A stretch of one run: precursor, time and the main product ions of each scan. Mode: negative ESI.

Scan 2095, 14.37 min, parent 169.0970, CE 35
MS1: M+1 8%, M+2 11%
Peak m/z	Height
71.0124	5.6
83.9978	2.5
125.0961	6.8
127.9530	2.6
141.9460	2.6
152.8293	2.7
169.0972	100.0

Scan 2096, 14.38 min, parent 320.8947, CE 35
Peak m/z	Height
92.0675	5.9
166.0530	50.7
232.0377	8.1
254.9060	100.0
302.8838	39.5
320.8955	64.2

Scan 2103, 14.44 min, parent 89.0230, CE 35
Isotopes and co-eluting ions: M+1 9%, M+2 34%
Peak m/z	Height
62.8660	2.6
71.0124	5.6
73.0101	3.2
75.3550	2.7
89.0230	100.0

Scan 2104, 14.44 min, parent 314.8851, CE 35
Peak m/z	Height
201.2558	4.3
274.8922	12.1
296.8746	92.0
314.8857	100.0

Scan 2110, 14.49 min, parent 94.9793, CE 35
Peak m/z	Height
76.9686	100.0
94.9792	51.4

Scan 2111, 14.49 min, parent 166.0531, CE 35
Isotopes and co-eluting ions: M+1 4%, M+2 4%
Peak m/z	Height
79.9559	36.0
80.9637	3.1
166.0530	100.0

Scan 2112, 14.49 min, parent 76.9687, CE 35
Peak m/z	Height
59.9658	0.8
76.9686	100.0

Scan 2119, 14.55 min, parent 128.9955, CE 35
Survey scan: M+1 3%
Peak m/z	Height
57.0332	3.3
58.9925	66.4
65.9807	3.6
68.9943	58.3
85.0282	8.5
89.1254	3.5
93.9762	3.1
120.9594	3.2
128.9956	100.0

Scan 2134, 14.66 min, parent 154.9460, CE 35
Peak m/z	Height
76.9688	0.9
154.9462	100.0

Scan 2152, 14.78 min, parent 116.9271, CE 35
Peak m/z	Height
59.9952	1.0
60.9916	3.9
73.0281	9.8
75.9139	0.8
89.9584	0.9
99.9244	20.5
109.0604	1.0
116.9271	100.0

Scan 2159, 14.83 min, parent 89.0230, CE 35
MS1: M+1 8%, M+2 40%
Peak m/z	Height
62.0065	2.8
71.0935	2.7
72.0479	2.6
89.0230	100.0

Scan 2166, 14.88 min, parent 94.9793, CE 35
Peak m/z	Height
76.9686	100.0
94.9792	53.4

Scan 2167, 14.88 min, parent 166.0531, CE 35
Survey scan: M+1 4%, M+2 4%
Peak m/z	Height
79.9559	35.4
80.9638	2.9
166.0531	100.0

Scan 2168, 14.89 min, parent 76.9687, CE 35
Peak m/z	Height
59.9659	0.8
76.9686	100.0

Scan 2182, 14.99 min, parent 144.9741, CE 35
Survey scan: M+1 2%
Peak m/z	Height
56.9944	100.0
60.9917	12.6
71.0490	4.5
80.0104	12.0
83.0488	7.7
99.0412	4.4
99.0797	4.3
100.9843	24.5
101.0594	10.3

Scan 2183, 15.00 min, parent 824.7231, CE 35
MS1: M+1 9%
Peak m/z	Height
197.8614	12.9
289.9695	14.1
328.2260	13.4
400.8658	14.0
494.7534	12.9
506.8317	43.9
589.3638	14.1
596.2562	13.7
612.7935	100.0
624.6942	14.9
718.7565	22.6

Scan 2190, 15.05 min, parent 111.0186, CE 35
Peak m/z	Height
53.4808	15.3
66.4705	17.8
69.3060	16.4
71.7799	16.8
72.8490	17.3
89.4207	16.8
98.3587	18.8
111.0185	100.0

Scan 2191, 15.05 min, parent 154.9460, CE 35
Peak m/z	Height
71.9256	0.6
154.9463	100.0

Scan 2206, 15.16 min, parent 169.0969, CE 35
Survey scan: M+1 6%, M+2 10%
Peak m/z	Height
71.0123	4.7
125.0959	6.7
169.0970	100.0

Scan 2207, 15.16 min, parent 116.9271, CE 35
Peak m/z	Height
60.9918	5.3
72.9683	1.3
73.0281	6.3
99.9244	20.3
116.9271	100.0

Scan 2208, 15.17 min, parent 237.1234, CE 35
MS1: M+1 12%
Peak m/z	Height
58.9527	2.6
156.1223	3.5
158.8229	3.3
166.0540	3.3
193.1333	8.0
237.1237	100.0

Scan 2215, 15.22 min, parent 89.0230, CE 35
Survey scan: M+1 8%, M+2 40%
Peak m/z	Height
53.1433	2.7
60.2525	2.2
60.4649	3.1
62.4504	3.0
69.3111	3.5
89.0230	100.0

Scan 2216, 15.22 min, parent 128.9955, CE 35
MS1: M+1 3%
Peak m/z	Height
58.9925	69.5
68.9943	61.6
85.0280	8.2
128.9956	100.0

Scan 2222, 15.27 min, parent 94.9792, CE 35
Peak m/z	Height
76.9686	100.0
94.9792	53.7

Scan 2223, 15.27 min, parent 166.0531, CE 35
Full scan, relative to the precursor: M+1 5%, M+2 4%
Peak m/z	Height
79.9559	35.0
80.9637	2.7
166.0531	100.0

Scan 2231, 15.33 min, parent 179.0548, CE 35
Peak m/z	Height
71.0125	38.8
81.9787	29.2
87.0074	65.2
94.9795	51.1
134.9718	65.5
135.1550	34.9
153.0788	33.1
161.0446	86.6
179.0547	100.0

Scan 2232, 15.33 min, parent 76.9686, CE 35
Peak m/z	Height
58.9705	0.6
59.9659	0.6
76.9686	100.0

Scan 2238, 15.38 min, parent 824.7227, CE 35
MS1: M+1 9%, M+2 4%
Peak m/z	Height
188.9377	41.2
205.0034	5.3
206.9491	21.4
259.8695	6.7
294.9025	11.0
312.9116	7.7
400.8683	25.0
456.0384	5.7
506.8306	51.6
612.7940	100.0
695.6007	7.0
718.7623	19.1
754.3516	6.1
782.9008	6.0

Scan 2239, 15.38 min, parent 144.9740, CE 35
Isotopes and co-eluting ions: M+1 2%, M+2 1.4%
Peak m/z	Height
56.9944	100.0
60.9918	18.0
80.0104	11.2
83.0488	3.6
99.0414	4.7
100.9844	25.2
101.0595	7.2

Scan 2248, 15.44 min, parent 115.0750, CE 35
Peak m/z	Height
56.9376	4.3
57.0823	3.8
59.9840	35.0
64.0703	4.1
71.0125	30.1
71.0488	18.0
115.0751	100.0

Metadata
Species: Mus musculus
Instrument: Thermo Q Exactive Orbitrap
Sample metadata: genotype: wild type; method: HILIC, polarity switching, 13C-glucose tracing; material: placenta; chromatography: HILIC; SeQuant ZIC-HILIC (150 x 2.1mm,5um)
Data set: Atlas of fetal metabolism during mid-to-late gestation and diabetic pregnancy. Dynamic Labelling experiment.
